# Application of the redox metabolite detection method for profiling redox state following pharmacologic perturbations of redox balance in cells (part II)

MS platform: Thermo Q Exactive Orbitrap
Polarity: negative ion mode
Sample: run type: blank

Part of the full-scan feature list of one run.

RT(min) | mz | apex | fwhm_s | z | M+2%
15.62 | 105.056 | 2.1e4 | 20 | - | -
15.62 | 255.919 | 2.1e4 | 12 | - | -
15.62 | 265.148 | 1.9e4 | 8 | - | -
15.62 | 340.898 | 1.7e4 | 11 | - | -
15.66 | 167.058 | 2.5e4 | 39 | - | -
15.66 | 191.129 | 2.3e4 | 20 | - | -
15.66 | 229.145 | 1.7e4 | 23 | - | -
15.66 | 416.835 | 1.6e4 | 8 | - | -
15.66 | 472.843 | 1.5e4 | 38 | - | -
15.66 | 181.014 | 1.4e4 | 9 | - | -
15.66 | 376.860 | 1.4e4 | 6 | - | -
15.66 | 332.897 | 1.4e4 | 8 | - | -
15.68 | 378.850 | 2.3e4 | 13 | - | -
15.70 | 186.115 | 2.1e4 | 9 | - | -
15.70 | 154.088 | 2.1e4 | 13 | - | -
15.70 | 370.857 | 1.7e4 | 7 | - | -
15.70 | 231.176 | 1.6e4 | 7 | - | -
15.70 | 280.874 | 1.6e4 | 8 | - | -
15.70 | 462.995 | 1.4e4 | 11 | - | -
15.73 | 176.936 | 2.7e4 | 46 | - | -
15.73 | 336.882 | 2.3e4 | 10 | - | -
15.73 | 176.954 | 2.2e4 | 24 | - | -
15.73 | 212.906 | 1.9e4 | 9 | - | -
15.73 | 76.982 | 1.9e4 | 53 | - | -
15.73 | 329.925 | 1.8e4 | 13 | - | -
15.73 | 492.872 | 1.8e4 | 24 | - | -
15.73 | 131.072 | 1.8e4 | 18 | - | -
15.73 | 184.968 | 1.8e4 | 20 | - | -
15.73 | 172.106 | 1.7e4 | 31 | - | -
15.73 | 450.860 | 1.6e4 | 15 | - | -
15.73 | 174.947 | 1.6e4 | 11 | - | -
15.73 | 114.952 | 1.5e4 | 13 | - | -
15.73 | 182.964 | 1.5e4 | 11 | - | -
15.73 | 240.950 | 1.4e4 | 9 | - | -
15.73 | 137.987 | 1.4e4 | 9 | - | -
15.73 | 280.906 | 1.4e4 | 15 | - | -
15.75 | 330.877 | 1.3e4 | 28 | - | -
15.77 | 274.926 | 2.7e4 | 9 | - | -
15.77 | 143.035 | 2.5e4 | 18 | - | -
15.77 | 85.004 | 2.5e4 | 50 | - | -
